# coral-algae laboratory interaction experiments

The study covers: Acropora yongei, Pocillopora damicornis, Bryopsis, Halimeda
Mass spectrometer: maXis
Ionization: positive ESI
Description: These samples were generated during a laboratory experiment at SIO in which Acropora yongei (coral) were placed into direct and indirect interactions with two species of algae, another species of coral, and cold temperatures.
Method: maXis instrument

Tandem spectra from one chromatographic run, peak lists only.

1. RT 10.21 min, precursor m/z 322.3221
strong (>30%): 131.959 139.106 178.993 222.194 227.087 237.177 253.037 256.168 296.228 299.891 305.182 319.318
medium (5-30%): 148.928

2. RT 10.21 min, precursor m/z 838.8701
strong (>30%): 159.095 226.956 253.097 361.240 362.933 418.400 419.391 420.358 430.913 431.908 498.893 566.868 566.912 716.761

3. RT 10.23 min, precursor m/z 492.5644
strong (>30%): 226.953 240.920 312.883 480.176
medium (5-30%): 173.100 184.952 236.139 272.052 290.066 331.920 358.154 360.853 388.135 413.257

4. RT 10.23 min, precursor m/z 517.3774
strong (>30%): 135.122 158.962 226.955 235.086 264.921 270.314 344.851 382.841 405.265 443.355 515.362 515.458 517.371
medium (5-30%): 313.007

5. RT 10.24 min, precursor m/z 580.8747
strong (>30%): 282.309 330.882 330.892 491.235
medium (5-30%): 222.905 240.268 254.271 285.291 310.921 330.912 406.807 460.395 466.237 520.820

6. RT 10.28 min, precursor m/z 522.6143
strong (>30%): 270.318 322.871 324.874 480.536
medium (5-30%): 254.281 300.889 301.693 317.168 385.173 392.799 480.492 484.512 519.574 519.843

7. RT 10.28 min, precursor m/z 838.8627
strong (>30%): 294.931 362.927 425.341 430.912 433.014 442.316 465.229 566.892 572.799 631.243 669.706 724.703
medium (5-30%): 184.066 403.291

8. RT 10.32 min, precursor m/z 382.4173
strong (>30%): 95.088 123.116 126.130 158.155 170.084 172.183 179.070 203.112 221.864 239.155 282.310 343.133 380.217

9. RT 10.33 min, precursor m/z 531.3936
strong (>30%): 149.095 166.091 222.935 266.876 330.910 342.253 366.130 382.846 395.163 467.375 473.377 483.389 499.363 515.449

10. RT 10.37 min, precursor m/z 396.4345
strong (>30%): 102.067 102.093 179.110 186.128 191.026 201.216 228.242 251.158 257.251 266.913 269.074 280.320 284.295 394.400

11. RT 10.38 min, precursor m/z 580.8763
strong (>30%): 176.069 240.912 254.287 268.305 282.311 283.344 284.299 285.294 293.221 330.894 398.892 402.836
medium (5-30%): 373.160 422.839

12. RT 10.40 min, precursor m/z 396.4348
strong (>30%): 102.089 103.058 121.093 142.127 144.147 172.168 172.197 200.197 250.192 270.276 284.294 285.309 286.304 312.364
